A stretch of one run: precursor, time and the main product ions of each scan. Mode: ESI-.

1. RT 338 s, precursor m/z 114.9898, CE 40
tall:
68.996
medium:
84.991
short:
112.986 / 102.989 / 98.025

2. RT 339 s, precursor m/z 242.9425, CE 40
tall:
146.961
medium:
174.956
short:
118.966

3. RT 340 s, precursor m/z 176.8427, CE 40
tall:
146.961 / 118.966
medium:
176.843
short:
147.964

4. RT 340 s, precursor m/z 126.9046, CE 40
tall:
126.905
medium:
82.990
short:
84.985 / 83.050

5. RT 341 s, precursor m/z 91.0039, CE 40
tall:
89.025
short:
87.324 / 62.688 / 61.551

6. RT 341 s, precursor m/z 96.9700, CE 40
tall:
78.959
medium:
96.970

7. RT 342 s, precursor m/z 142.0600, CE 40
tall:
98.071
medium:
97.068
short:
142.060

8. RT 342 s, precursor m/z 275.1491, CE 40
tall:
73.029
medium:
127.076 / 74.033
short:
275.150 / 128.079 / 71.014

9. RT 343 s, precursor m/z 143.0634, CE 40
tall:
98.071
medium:
143.063 / 97.068
short:
100.954 / 99.055 / 85.930

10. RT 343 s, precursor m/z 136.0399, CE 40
tall:
92.051
medium:
136.040 / 93.054 / 93.035
short:
134.047 / 92.920

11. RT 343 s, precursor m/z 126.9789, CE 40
tall:
84.985 / 82.990
medium:
126.979 / 83.050
short:
98.985

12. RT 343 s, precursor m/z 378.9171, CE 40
tall:
174.956 / 146.961 / 78.959
medium:
96.970
short:
175.959

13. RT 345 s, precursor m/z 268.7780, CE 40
tall:
126.905
medium:
268.778

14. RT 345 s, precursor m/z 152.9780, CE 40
tall:
110.984
medium:
108.989 / 66.994 / 64.999

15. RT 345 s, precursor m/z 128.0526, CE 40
tall:
128.053
medium:
84.985 / 82.990 / 61.988
short:
126.046 / 98.985 / 85.066 / 83.050

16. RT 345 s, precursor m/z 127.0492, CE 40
tall:
127.049 / 84.985 / 82.990
short:
83.051

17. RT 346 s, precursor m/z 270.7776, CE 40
tall:
126.905
medium:
270.777
short:
268.778

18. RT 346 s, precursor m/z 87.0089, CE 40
tall:
87.009
medium:
68.277 / 60.265
short:
70.086 / 58.117

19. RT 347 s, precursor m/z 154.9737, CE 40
tall:
110.984
medium:
66.994
short:
154.974 / 108.989

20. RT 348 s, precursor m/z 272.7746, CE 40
tall:
126.905
medium:
272.774 / 270.778

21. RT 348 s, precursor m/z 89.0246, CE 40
tall:
89.025
short:
87.009 / 66.425 / 59.274

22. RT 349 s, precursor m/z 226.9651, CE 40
tall:
158.978 / 130.983
medium:
180.923 / 164.927 / 160.976 / 159.979 / 131.984 / 126.905 / 114.989
short:
224.802 / 152.102 / 136.932 / 132.981 / 112.986

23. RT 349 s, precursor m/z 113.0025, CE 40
tall:
68.996
medium:
84.991

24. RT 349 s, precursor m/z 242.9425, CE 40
tall:
146.961
medium:
174.956
short:
118.966

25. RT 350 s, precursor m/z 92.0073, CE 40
tall:
61.310 / 51.472

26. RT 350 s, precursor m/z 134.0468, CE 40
tall:
134.047 / 92.051
short:
107.037 / 92.026

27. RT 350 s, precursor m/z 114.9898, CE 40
tall:
68.996
medium:
84.991
short:
112.986 / 98.025

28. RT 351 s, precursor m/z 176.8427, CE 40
tall:
146.961 / 118.966
medium:
176.843
short:
147.964

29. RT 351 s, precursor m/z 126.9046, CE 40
tall:
126.905
medium:
82.990
short:
98.985 / 84.985 / 83.050

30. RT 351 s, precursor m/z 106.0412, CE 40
tall:
106.041
medium:
103.921 / 87.926 / 65.014
short:
89.968 / 83.113 / 64.019

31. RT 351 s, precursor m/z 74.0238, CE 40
tall:
74.024
short:
72.017 / 67.338 / 56.013

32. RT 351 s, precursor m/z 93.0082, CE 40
tall:
89.155 / 84.663 / 74.994 / 64.225

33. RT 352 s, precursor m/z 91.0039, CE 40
tall:
89.025
short:
81.182 / 63.194 / 62.652 / 52.354 / 52.054

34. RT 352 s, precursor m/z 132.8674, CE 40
tall:
132.868
short:
131.072 / 107.036 / 104.987 / 102.989 / 87.046 / 85.066 / 59.014

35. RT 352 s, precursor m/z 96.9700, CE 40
tall:
78.959
medium:
96.970

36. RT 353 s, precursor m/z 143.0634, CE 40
tall:
98.071
medium:
143.063 / 97.068
short:
101.061 / 99.055 / 85.930 / 59.013

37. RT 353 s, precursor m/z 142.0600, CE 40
tall:
98.071
medium:
97.068
short:
142.060 / 99.055 / 96.064

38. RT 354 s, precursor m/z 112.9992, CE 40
tall:
68.996
short:
84.991

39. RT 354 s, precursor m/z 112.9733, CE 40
tall:
68.996
medium:
84.991

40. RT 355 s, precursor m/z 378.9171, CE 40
tall:
174.956 / 146.961 / 78.959
medium:
96.970

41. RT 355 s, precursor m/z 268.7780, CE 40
tall:
126.905
medium:
268.778

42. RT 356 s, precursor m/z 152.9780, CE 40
tall:
110.984
medium:
108.989 / 66.994 / 64.999

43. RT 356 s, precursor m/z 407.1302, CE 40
tall:
95.935
medium:
302.161 / 301.159 / 145.098 / 96.943
short:
344.172 / 343.169 / 268.174 / 267.171 / 79.957 / 63.962

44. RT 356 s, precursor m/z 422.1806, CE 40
tall:
95.935
medium:
315.206 / 314.201 / 148.956 / 96.943
short:
324.231 / 313.198 / 281.218 / 280.214 / 279.212 / 151.118 / 97.931 / 79.957 / 63.962

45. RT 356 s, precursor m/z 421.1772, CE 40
tall:
95.935
medium:
314.203 / 148.956 / 96.943
short:
358.220 / 315.206 / 313.199 / 281.219 / 280.214 / 279.211 / 151.118 / 79.957 / 63.962

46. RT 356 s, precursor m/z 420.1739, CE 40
tall:
95.935
medium:
314.202 / 148.957 / 96.943
short:
358.217 / 357.215 / 313.198 / 312.196 / 280.214 / 279.212 / 151.118 / 150.114 / 79.957 / 63.962

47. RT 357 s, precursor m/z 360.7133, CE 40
tall:
126.905
medium:
360.712 / 174.955

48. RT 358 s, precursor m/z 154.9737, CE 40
tall:
110.984
medium:
66.994
short:
154.974 / 108.989

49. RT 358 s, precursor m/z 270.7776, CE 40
tall:
126.905
medium:
270.777
short:
268.779

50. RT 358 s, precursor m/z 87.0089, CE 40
tall:
87.009
short:
85.409 / 57.574 / 57.315

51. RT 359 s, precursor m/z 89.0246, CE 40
tall:
89.025
short:
87.009 / 79.470 / 63.565

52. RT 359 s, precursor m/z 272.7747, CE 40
tall:
126.905
medium:
272.775 / 270.777

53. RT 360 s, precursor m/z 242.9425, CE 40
tall:
146.961
medium:
174.956
short:
118.966

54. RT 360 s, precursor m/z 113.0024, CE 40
tall:
68.996
short:
84.991

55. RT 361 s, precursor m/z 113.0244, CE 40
tall:
68.996
medium:
84.991

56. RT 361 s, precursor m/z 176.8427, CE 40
tall:
146.961 / 118.966
medium:
176.843

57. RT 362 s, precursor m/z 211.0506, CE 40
tall:
143.064 / 98.071
medium:
142.060 / 97.068

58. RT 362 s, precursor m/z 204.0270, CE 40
tall:
137.043 / 136.040 / 92.051
medium:
93.054
short:
158.951 / 138.047

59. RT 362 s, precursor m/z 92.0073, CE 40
tall:
68.334 / 60.869

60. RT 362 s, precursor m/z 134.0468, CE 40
tall:
92.051
medium:
134.047

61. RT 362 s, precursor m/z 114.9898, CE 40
tall:
68.996
short:
112.986 / 84.991

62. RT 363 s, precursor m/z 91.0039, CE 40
tall:
89.025
short:
65.374 / 61.589 / 61.176

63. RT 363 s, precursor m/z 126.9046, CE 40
tall:
126.905
medium:
82.990
short:
98.985 / 84.985 / 83.050

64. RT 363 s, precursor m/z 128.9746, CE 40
tall:
126.905 / 84.985 / 61.988
medium:
82.990
short:
128.975 / 59.014

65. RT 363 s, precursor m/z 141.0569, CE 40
tall:
98.071 / 97.068
medium:
96.064

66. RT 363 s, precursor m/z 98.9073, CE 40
tall:
78.959
medium:
98.907 / 96.970 / 96.961
short:
97.068 / 71.014

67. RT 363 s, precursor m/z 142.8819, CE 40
tall:
98.071
medium:
97.068

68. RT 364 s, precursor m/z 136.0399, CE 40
tall:
92.051
medium:
136.040 / 93.054
short:
93.035

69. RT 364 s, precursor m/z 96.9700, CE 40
tall:
78.959
medium:
96.970

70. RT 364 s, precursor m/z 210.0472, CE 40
tall:
143.064 / 98.071
medium:
142.060 / 97.068
short:
141.057

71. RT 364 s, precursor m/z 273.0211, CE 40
tall:
245.026 / 143.064 / 136.040 / 126.905 / 112.986 / 98.071
medium:
244.022 / 217.031 / 142.060 / 137.044 / 118.966 / 97.068 / 68.996
short:
92.051

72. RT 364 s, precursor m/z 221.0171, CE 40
tall:
61.988
medium:
110.985 / 108.989
short:
136.040

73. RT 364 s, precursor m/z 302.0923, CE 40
tall:
143.064 / 136.040 / 98.071 / 92.051
medium:
166.923 / 164.927 / 142.060 / 137.043 / 102.976 / 93.055
short:
272.963 / 146.961 / 136.932 / 97.068

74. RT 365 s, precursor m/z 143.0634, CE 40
tall:
98.071
medium:
143.063 / 97.068

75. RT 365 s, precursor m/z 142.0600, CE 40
tall:
98.071
medium:
97.068
short:
142.060

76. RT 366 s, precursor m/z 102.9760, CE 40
tall:
102.976
medium:
100.961 / 87.926 / 61.988
short:
100.905 / 74.024 / 57.034 / 56.982

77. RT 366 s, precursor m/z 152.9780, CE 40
tall:
110.984
medium:
108.989 / 66.994 / 64.999

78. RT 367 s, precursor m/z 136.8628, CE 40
tall:
92.051
medium:
136.862 / 134.865 / 93.054 / 93.035
short:
94.058

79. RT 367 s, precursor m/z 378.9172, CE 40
tall:
174.956 / 146.961 / 78.959
medium:
96.970

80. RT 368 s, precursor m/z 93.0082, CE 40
tall:
93.010 / 65.998

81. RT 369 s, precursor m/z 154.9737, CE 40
tall:
110.984
medium:
66.994
short:
154.974 / 108.989

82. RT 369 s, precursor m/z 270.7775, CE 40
tall:
126.905
medium:
270.777
short:
268.778

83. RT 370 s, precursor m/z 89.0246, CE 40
tall:
89.025
short:
87.009 / 86.561 / 75.802 / 54.995 / 53.138

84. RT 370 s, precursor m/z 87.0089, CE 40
tall:
87.009
medium:
84.991 / 64.849 / 50.395
short:
57.779 / 55.039

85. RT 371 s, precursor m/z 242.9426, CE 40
tall:
146.961
medium:
174.956
short:
118.966

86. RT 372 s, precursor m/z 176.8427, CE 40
tall:
146.961 / 118.966
medium:
176.843
short:
147.964

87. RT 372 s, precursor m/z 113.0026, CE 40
tall:
68.996
medium:
84.991

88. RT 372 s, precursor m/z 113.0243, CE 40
tall:
68.996
medium:
84.991

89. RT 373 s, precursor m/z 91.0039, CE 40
tall:
89.025
medium:
79.908 / 71.239 / 71.172 / 67.265 / 58.099 / 54.756 / 53.240 / 53.154

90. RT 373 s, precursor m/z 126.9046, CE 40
tall:
126.905
medium:
82.990
short:
98.985 / 84.985 / 83.050

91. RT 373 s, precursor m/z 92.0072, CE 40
tall:
65.998 / 50.897

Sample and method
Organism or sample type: Caenorhabditis elegans
Sample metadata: method: negative mode; treatment: heat shock; fraction: 4.5-5 min; fractionation: fraction 4.5-5 min
Study: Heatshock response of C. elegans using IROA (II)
